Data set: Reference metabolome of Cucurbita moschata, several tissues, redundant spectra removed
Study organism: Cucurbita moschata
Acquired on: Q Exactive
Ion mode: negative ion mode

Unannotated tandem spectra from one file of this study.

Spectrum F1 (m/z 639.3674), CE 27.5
639.3739  71 | 498.3136  20 | 492.3747  23 | 441.6765  21 | 279.2339  30 | 186.1981  21 | 152.9950  71 | 117.9274  37 | 116.9277  100 | 101.0230  23 | 82.9525  23 | 78.9578  67 | 71.0124  21 | 59.0125  48

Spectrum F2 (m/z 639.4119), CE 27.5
639.4122  100 | 621.3951  3 | 574.3539  1 | 459.3522  2 | 433.0433  1 | 333.2458  1 | 291.8456  1 | 289.2553  1 | 161.0448  3 | 159.0290  1 | 152.9949  2 | 119.0339  3 | 113.0234  9 | 101.0232  23 | 99.0077  4 | 95.0128  2 | 89.0233  9 | 87.0074  1 | 85.9995  1 | 85.0282  12 | 83.0126  5 | 78.9578  1 | 73.0282  9 | 71.0126  27 | 59.0125  21 | 57.0334  3 | 55.0175  2

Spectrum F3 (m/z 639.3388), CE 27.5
639.3406  26 | 622.3317  17 | 621.3278  100 | 563.2271  4 | 421.2597  10 | 404.2533  4 | 403.2488  34 | 386.2410  4 | 385.2385  29 | 375.2542  6 | 367.2283  5 | 341.2484  5 | 331.2636  4 | 253.0929  4 | 249.1494  18 | 235.0823  9 | 233.1544  49 | 215.1436  14 | 211.1333  22 | 209.1178  18 | 207.1383  4 | 185.1180  3 | 171.1019  32 | 161.0445  4 | 125.0962  18 | 113.0233  7 | 111.0804  3 | 101.0232  15 | 97.0646  4 | 89.0231  9 | 87.0075  7 | 85.0282  10 | 83.0490  4 | 73.0282  5 | 71.0125  23 | 59.0125  23

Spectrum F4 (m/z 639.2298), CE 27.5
478.1805  10 | 477.1768  92 | 429.1547  22 | 268.1055  7 | 267.1026  100 | 239.1069  2 | 195.0807  4 | 179.0554  7 | 165.0546  7 | 161.0446  4 | 149.0600  2 | 147.0441  3 | 135.0443  41 | 134.0363  42 | 120.0114  5 | 119.0341  7 | 113.0232  10 | 107.0491  10 | 101.0233  13 | 95.0128  4 | 89.0230  13 | 85.0282  7 | 83.0127  3 | 73.0280  4 | 71.0126  27 | 59.0125  19

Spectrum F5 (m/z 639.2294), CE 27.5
478.1805  9 | 477.1767  68 | 429.1551  11 | 315.1234  3 | 267.1027  31 | 179.0557  9 | 165.0550  30 | 161.0449  2 | 143.0341  2 | 136.0476  3 | 135.0442  100 | 134.0364  16 | 119.0340  8 | 113.0233  8 | 107.0491  29 | 106.0412  2 | 101.0233  8 | 93.0336  2 | 89.0232  21 | 85.0282  5 | 71.0125  16 | 70.8817  4 | 59.0125  16

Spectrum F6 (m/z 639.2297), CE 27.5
639.2302  20 | 591.2032  8 | 355.3453  7 | 351.2154  6 | 187.8128  6 | 179.0558  37 | 174.7902  6 | 161.0451  14 | 147.0443  95 | 143.0341  7 | 135.0443  6 | 119.0487  14 | 119.0340  44 | 113.0235  27 | 101.0232  35 | 95.0130  9 | 89.0232  100 | 84.0269  6 | 72.9920  11 | 71.0126  81 | 61.9869  9 | 59.0126  83

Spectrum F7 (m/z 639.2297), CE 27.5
639.2307  5 | 613.4964  3 | 591.2095  7 | 528.5723  2 | 406.2185  2 | 400.8220  3 | 285.8244  3 | 267.1030  4 | 179.0551  30 | 177.8939  2 | 161.0582  2 | 161.0443  13 | 149.0446  4 | 147.0445  13 | 146.0388  3 | 143.0445  3 | 143.0340  11 | 135.0445  5 | 131.0341  6 | 119.0492  7 | 119.0340  46 | 113.0233  34 | 101.0233  42 | 95.0125  4 | 89.0232  100 | 87.0076  6 | 85.0284  11 | 83.0128  3 | 73.0282  3 | 72.9918  7 | 71.0126  79 | 60.0906  2 | 59.0125  81 | 58.0046  5

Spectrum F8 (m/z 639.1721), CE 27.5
639.1711  12 | 501.1537  2 | 436.1116  11 | 435.1081  100 | 434.1005  19 | 420.0836  15 | 419.0770  43 | 405.0602  10 | 404.0468  3 | 391.0821  3 | 377.0651  5 | 376.0575  5 | 360.0631  3 | 349.0709  2 | 348.0635  7 | 313.0722  2 | 298.0481  2 | 285.0767  2 | 283.0249  5 | 271.0609  9 | 267.0291  2 | 255.0295  7 | 111.0076  2 | 96.9588  5 | 93.0334  11 | 85.0282  3

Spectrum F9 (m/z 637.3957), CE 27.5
637.3950  100 | 580.7426  2 | 576.3989  5 | 575.3958  37 | 555.2806  4 | 546.2153  1 | 491.6501  1 | 414.3478  2 | 413.3427  15 | 409.2364  6 | 341.2841  2 | 255.2320  3 | 209.1177  2 | 185.1569  1 | 171.0057  19 | 161.0446  8 | 152.9949  22 | 129.0181  1 | 113.0232  13 | 101.0233  29 | 99.0073  7 | 96.9687  2 | 95.0127  3 | 89.0232  4 | 85.0282  16 | 83.0126  6 | 78.9578  39 | 73.0282  12 | 72.9917  1 | 71.0125  33 | 60.9917  2 | 59.0125  21 | 57.0331  2 | 55.0176  3

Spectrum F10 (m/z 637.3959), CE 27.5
637.3959  40 | 426.2218  9 | 425.2185  100 | 263.1653  27 | 245.1546  2 | 211.1698  9 | 193.1232  2 | 113.0232  3 | 101.0233  6 | 89.0232  3 | 85.0283  4 | 71.0126  9 | 59.0126  11

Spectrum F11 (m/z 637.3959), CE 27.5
637.3962  81 | 620.3879  17 | 619.3842  100 | 601.3758  2 | 514.2761  8 | 482.2887  15 | 457.3328  9 | 439.3218  2 | 161.0448  2 | 152.9948  6 | 119.0341  5 | 113.0234  13 | 101.0232  19 | 99.0078  3 | 95.0127  3 | 89.0231  12 | 88.9866  6 | 87.0077  2 | 85.0282  12 | 83.0127  4 | 78.9578  8 | 73.0283  7 | 72.9920  4 | 71.0125  30 | 59.0125  24 | 57.0332  2

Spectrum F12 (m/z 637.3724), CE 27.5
637.3712  29 | 330.1778  9 | 329.1734  100 | 311.1617  8 | 308.1944  4 | 307.1915  47 | 289.1811  16 | 258.1180  3 | 257.1158  42 | 243.1745  2 | 236.1364  4 | 235.1337  46 | 211.1334  18 | 209.1179  20 | 208.1032  3 | 207.0997  57 | 189.1278  24 | 185.1176  42 | 179.1046  6 | 164.0830  2 | 145.0649  2 | 139.1115  4 | 137.0962  3 | 125.0963  28 | 123.0805  3 | 122.0685  2 | 121.0649  59 | 119.0853  8 | 97.0647  40 | 83.0491  2 | 71.0489  16 | 65.0384  46 | 57.0332  5 | 55.0175  3

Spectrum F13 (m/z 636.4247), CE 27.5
636.4268  18 | 619.3627  4 | 452.2794  3 | 281.2482  7 | 256.2365  5 | 255.2330  42 | 209.1172  3 | 202.1524  5 | 201.1490  100 | 155.1433  3 | 152.9949  8 | 140.0108  4 | 96.9684  2 | 78.9578  25 | 59.0123  2

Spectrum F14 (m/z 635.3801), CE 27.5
635.3802  21 | 426.2214  11 | 425.2183  100 | 263.1653  23 | 245.1550  2 | 209.1542  4 | 163.1484  3 | 127.1119  4 | 101.0233  5 | 89.0232  3 | 85.0284  3 | 83.0490  3 | 71.0126  7 | 59.0125  10

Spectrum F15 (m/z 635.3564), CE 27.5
635.3560  17 | 400.1468  4 | 399.1421  72 | 307.0934  3 | 255.2314  2 | 253.2170  19 | 227.0318  4 | 172.1050  5 | 171.1017  100 | 171.0062  2 | 152.9949  28 | 127.1115  3 | 96.9684  2 | 78.9577  19

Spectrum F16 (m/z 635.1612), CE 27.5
635.1613  56 | 285.0386  14 | 284.0325  100 | 256.0350  9 | 255.0296  83 | 228.0382  3 | 227.0345  45 | 211.0397  2 | 151.0025  3

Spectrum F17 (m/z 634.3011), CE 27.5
307.0790  5 | 306.0764  100 | 288.0661  6 | 272.0886  14 | 254.0777  7 | 210.0876  6 | 179.0455  7 | 177.0333  4 | 171.1020  3 | 167.0452  2 | 160.0065  8 | 153.0661  2 | 146.0453  3 | 143.0452  34 | 141.0659  2 | 135.0554  2 | 128.0343  23 | 99.0551  8 | 87.0550  2 | 86.0235  4 | 74.0234  10 | 58.0285  5

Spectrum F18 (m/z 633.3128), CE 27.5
633.3124  100 | 471.2572  2 | 455.2644  2 | 454.2530  9 | 453.2492  58 | 273.1862  14 | 229.1950  4 | 179.0551  5 | 161.0442  2 | 143.0341  2 | 131.0341  2 | 119.0339  20 | 113.0233  18 | 101.0232  30 | 95.0125  4 | 89.0232  46 | 87.0076  2 | 85.0282  11 | 83.0127  3 | 73.0281  2 | 72.9918  4 | 71.0125  52 | 59.0125  89 | 58.0047  4

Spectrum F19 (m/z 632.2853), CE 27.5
307.0784  5 | 306.0765  100 | 288.0657  6 | 272.0887  16 | 254.0782  10 | 225.1131  2 | 210.0880  8 | 179.0453  9 | 177.0329  3 | 171.1018  9 | 167.0451  3 | 160.0065  12 | 153.0659  3 | 146.0449  3 | 143.0452  39 | 141.0657  3 | 135.0554  2 | 128.0343  30 | 102.0551  2 | 99.0552  11 | 96.9589  3 | 88.0393  2 | 87.0552  3 | 86.0234  4 | 85.0282  4 | 74.0234  12 | 71.0125  2 | 59.0126  2 | 58.0285  5

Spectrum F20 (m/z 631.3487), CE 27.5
149.0599  55 | 131.0493  29 | 130.0415  9 | 59.0125  100

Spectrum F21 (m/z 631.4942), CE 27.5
479.9242  65 | 245.9428  64 | 123.0205  56 | 111.1104  53 | 87.9041  53 | 78.9578  100

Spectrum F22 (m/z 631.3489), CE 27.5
278.2216  9 | 277.2173  100 | 78.9580  3 | 59.0125  70

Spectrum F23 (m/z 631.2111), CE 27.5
298.1176  8 | 297.1133  100 | 279.1034  12 | 277.0865  5 | 267.1029  37 | 265.0867  5 | 249.0914  10 | 239.1082  2 | 173.0599  2 | 171.1019  4 | 152.9951  5 | 149.0599  49 | 147.0439  4 | 135.0440  3 | 134.0362  9 | 131.0491  30 | 130.0415  4 | 121.0285  19 | 117.0332  2 | 101.0233  2 | 96.9589  4 | 93.0334  6 | 78.9579  8 | 71.0126  2 | 61.9870  2 | 59.0125  4

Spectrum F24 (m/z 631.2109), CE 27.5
575.2080  2 | 298.1170  7 | 297.1133  100 | 279.1038  14 | 277.0868  5 | 268.1058  3 | 267.1029  36 | 265.0871  6 | 249.0919  6 | 239.1067  2 | 171.1013  4 | 165.0542  3 | 152.9949  5 | 150.0633  2 | 149.0599  40 | 147.0437  3 | 146.0361  3 | 143.0452  2 | 135.0439  2 | 134.0366  10 | 131.0493  30 | 130.0411  5 | 128.0342  3 | 121.0286  17 | 119.0494  4 | 117.0333  2 | 96.9588  4 | 93.0334  6 | 78.9577  9 | 71.0125  4 | 61.9870  3 | 59.0125  4

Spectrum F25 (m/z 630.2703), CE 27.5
307.0793  6 | 306.0766  100 | 288.0656  8 | 272.0889  17 | 254.0782  9 | 210.0883  7 | 179.0454  8 | 177.0332  4 | 174.0161  2 | 167.0452  3 | 160.0065  9 | 153.0663  2 | 146.0448  4 | 143.0453  36 | 141.0660  2 | 135.0555  3 | 128.0343  28 | 127.0505  2 | 99.0553  10 | 87.0552  2 | 86.0235  4 | 78.9576  3 | 74.0235  12 | 58.0284  5

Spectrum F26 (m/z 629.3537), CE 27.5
629.3556  69 | 541.3004  5 | 484.2987  8 | 483.2964  46 | 265.0936  4 | 209.1171  4 | 205.0712  34 | 179.0549  5 | 163.0604  58 | 162.9528  8 | 161.0446  4 | 145.0502  6 | 143.0342  17 | 131.0340  13 | 125.0234  8 | 119.0340  24 | 115.0389  6 | 113.0233  20 | 103.0389  21 | 101.0232  79 | 97.0282  4 | 95.0128  4 | 89.0232  52 | 87.0438  5 | 87.0076  18 | 85.0283  32 | 83.0126  16 | 82.9527  5 | 73.0282  34 | 72.9918  9 | 71.0125  74 | 69.0332  4 | 59.0125  100 | 58.0046  6 | 57.0332  4 | 55.0175  3

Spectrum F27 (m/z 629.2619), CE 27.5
586.2752  21 | 585.2717  100 | 463.2083  15 | 462.2034  67 | 450.2018  3 | 418.2137  7 | 330.1212  4 | 298.1305  4 | 297.1244  19 | 287.1394  6 | 267.1133  5 | 265.1354  9 | 254.1399  4 | 253.1344  37 | 251.1183  4 | 239.1184  16 | 238.1108  9 | 237.1033  4 | 225.1017  6 | 224.0944  3 | 223.0868  5 | 211.1229  3 | 209.1183  7 | 201.1124  5 | 164.0708  3 | 152.0708  62 | 146.0598  3 | 136.0756  3 | 134.0602  4 | 132.0443  7 | 124.0758  3 | 122.0601  62 | 120.0808  49 | 107.0365  6 | 94.0650  6 | 85.0281  5

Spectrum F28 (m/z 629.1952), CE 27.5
611.2556  6 | 599.2557  6 | 594.2212  12 | 593.2183  56 | 576.2108  20 | 575.2072  100 | 564.2092  6 | 563.2059  33 | 557.1944  19 | 545.1979  21 | 539.1857  6 | 533.1968  3 | 527.1880  6 | 515.1877  9 | 497.1736  17 | 485.1741  9 | 479.1654  3 | 467.1641  4 | 415.1541  3 | 369.1125  6 | 363.1027  4 | 349.1190  4 | 272.0884  6 | 260.0812  4 | 160.0513  4 | 154.9998  4 | 152.9948  24 | 149.0598  3 | 147.0441  3 | 121.0285  65 | 96.9684  4 | 96.9588  10 | 93.0333  9 | 78.9578  29 | 61.9870  7 | 59.0126  5

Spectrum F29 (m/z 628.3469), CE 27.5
580.2061  2 | 568.3235  6 | 555.3114  11 | 554.3101  100 | 484.2375  2 | 483.2367  31 | 432.1508  3 | 343.2497  4 | 330.2379  3 | 329.2330  36 | 311.2218  3 | 310.2115  3 | 306.0773  3 | 293.2101  4 | 253.0869  4 | 242.0793  2 | 229.1441  21 | 225.0068  3 | 224.0686  9 | 212.1371  3 | 211.1335  33 | 183.1383  5 | 171.1020  9 | 168.0423  6 | 154.9990  5 | 152.9951  36 | 147.0445  2 | 122.9839  2 | 121.0286  5 | 99.0805  4 | 96.9685  5 | 93.0336  4 | 80.9636  6 | 78.9578  60 | 71.0125  2 | 59.0126  20

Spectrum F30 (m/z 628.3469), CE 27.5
610.2173  2 | 598.2172  2 | 568.3245  3 | 555.3148  12 | 554.3101  100 | 484.2403  2 | 483.2370  27 | 422.2281  2 | 343.2488  5 | 330.2360  5 | 329.2334  69 | 311.2228  3 | 293.2116  3 | 260.1740  2 | 259.1677  4 | 258.1627  2 | 242.0793  6 | 229.1442  27 | 212.1372  2 | 211.1335  41 | 209.1176  2 | 183.1386  7 | 171.1021  8 | 168.0423  3 | 152.9950  27 | 147.0440  4 | 135.0442  5 | 127.1121  3 | 125.0963  2 | 122.9843  2 | 121.0285  2 | 99.0805  6 | 96.9685  3 | 80.9639  5 | 78.9578  36 | 59.0125  18

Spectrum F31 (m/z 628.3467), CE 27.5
568.3257  3 | 555.3130  12 | 554.3101  100 | 484.2383  2 | 483.2366  24 | 432.1519  10 | 343.2471  2 | 330.2381  3 | 329.2333  35 | 293.2129  2 | 253.0867  3 | 242.0783  3 | 229.1439  19 | 225.0072  2 | 224.0687  8 | 211.1332  23 | 183.1383  5 | 171.1018  15 | 168.0426  7 | 167.1435  2 | 153.9986  2 | 152.9949  32 | 139.1117  3 | 135.0437  2 | 134.0363  2 | 127.1118  3 | 122.9841  4 | 121.0285  7 | 119.0492  2 | 99.0805  4 | 96.9684  5 | 80.9639  7 | 78.9578  69 | 71.0124  2 | 61.9870  4 | 59.0125  16

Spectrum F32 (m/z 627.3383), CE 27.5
525.3078  3 | 484.2998  11 | 483.2963  80 | 466.2891  4 | 465.2859  29 | 327.2176  3 | 237.1493  3 | 225.1127  5 | 211.1335  4 | 209.1172  4 | 191.0192  3 | 179.0554  5 | 171.1017  6 | 161.0446  5 | 160.9557  27 | 143.0343  5 | 125.0234  31 | 119.0339  11 | 116.9714  5 | 113.0234  25 | 111.0075  4 | 101.0232  43 | 99.0440  66 | 99.0077  3 | 96.9590  7 | 95.0127  4 | 89.0232  25 | 85.0282  21 | 83.0127  5 | 81.0332  3 | 78.9580  4 | 73.0283  5 | 72.9919  4 | 71.0125  35 | 59.0125  95 | 57.0332  100

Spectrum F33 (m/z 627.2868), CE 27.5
415.1455  17 | 397.1351  14 | 391.1987  2 | 253.0926  2 | 230.1478  5 | 229.1440  100 | 211.1334  7 | 209.1182  2 | 185.1179  4 | 171.1022  2 | 127.1117  2 | 119.0338  2 | 113.0232  3 | 101.0232  7 | 89.0232  8 | 87.0076  2 | 85.0282  3 | 71.0125  9 | 59.0125  11

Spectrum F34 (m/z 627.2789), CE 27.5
627.2794  85 | 465.2258  10 | 425.1390  2 | 315.0487  9 | 311.2227  29 | 293.2129  8 | 267.1031  4 | 241.0117  22 | 223.0013  6 | 211.1336  11 | 199.1337  3 | 197.1177  5 | 193.1229  2 | 183.1386  2 | 181.1228  2 | 171.1021  4 | 171.0057  4 | 169.1223  3 | 153.9983  2 | 152.9950  100 | 150.9788  2 | 131.0491  2 | 129.0912  2 | 121.0286  4 | 113.0959  2 | 96.9685  15 | 96.9588  2 | 78.9578  80 | 59.0126  3

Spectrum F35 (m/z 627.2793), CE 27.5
627.2791  91 | 465.2256  16 | 447.2154  7 | 315.0500  6 | 311.2230  31 | 293.2123  9 | 267.1026  9 | 241.0114  30 | 223.0008  2 | 211.1335  12 | 199.1330  3 | 197.1179  6 | 181.1223  2 | 171.1020  4 | 171.0054  3 | 169.1232  2 | 152.9950  99 | 134.0362  3 | 129.0909  2 | 99.0441  2 | 96.9684  17 | 96.9591  6 | 78.9578  100 | 71.0126  2 | 59.0125  5 | 57.0332  3

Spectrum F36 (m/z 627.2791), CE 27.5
627.2783  91 | 466.2316  3 | 465.2254  30 | 447.2169  7 | 315.0484  4 | 312.2261  2 | 311.2230  19 | 306.0781  2 | 293.2121  9 | 241.0114  25 | 223.0008  2 | 211.1333  9 | 197.1175  4 | 171.1017  4 | 171.0048  3 | 152.9949  96 | 121.0285  2 | 96.9684  15 | 96.9588  5 | 78.9578  100 | 61.9870  2 | 59.0124  3

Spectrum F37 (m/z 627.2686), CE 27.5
293.2124  2 | 96.9589  100 | 79.9561  3 | 78.9577  2

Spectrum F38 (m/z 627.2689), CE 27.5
354.0989  2 | 351.0610  2 | 293.2125  4 | 291.0389  3 | 96.9589  100 | 85.0282  2 | 79.9560  3 | 78.9579  4

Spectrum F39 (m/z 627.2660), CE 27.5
627.2672  100 | 583.2698  7 | 307.1042  5 | 301.1446  11 | 276.1688  5 | 275.1652  60 | 274.1576  9 | 247.0825  7 | 245.1547  8 | 242.1309  5 | 225.0065  7 | 191.0197  5 | 174.0679  5 | 164.9855  4 | 163.0604  11 | 148.0520  7 | 143.0337  4 | 136.0521  7 | 135.0442  44 | 125.0233  19 | 122.0362  9 | 119.0340  7 | 103.0389  15 | 101.0233  28 | 97.0284  7 | 94.9795  4 | 89.0232  18 | 85.0281  18 | 83.0126  4 | 81.0334  3 | 80.9639  19 | 73.0282  14 | 72.9918  4 | 71.0126  35 | 69.0332  5 | 59.0125  43

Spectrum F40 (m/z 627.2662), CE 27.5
627.2673  11 | 422.2265  7 | 421.2230  64 | 301.1811  3 | 284.0900  5 | 273.1507  4 | 260.1733  5 | 259.1699  74 | 258.1624  100 | 244.1462  4 | 189.0917  6 | 175.0752  6 | 174.0678  20 | 164.0471  8 | 161.0446  16 | 159.0293  2 | 137.0601  2 | 136.0524  8 | 135.0441  48 | 133.0496  7 | 122.0363  2 | 113.0233  5 | 101.0232  6 | 85.0282  6 | 80.9639  4 | 73.0282  2 | 71.0125  11 | 61.9870  2 | 59.0125  4
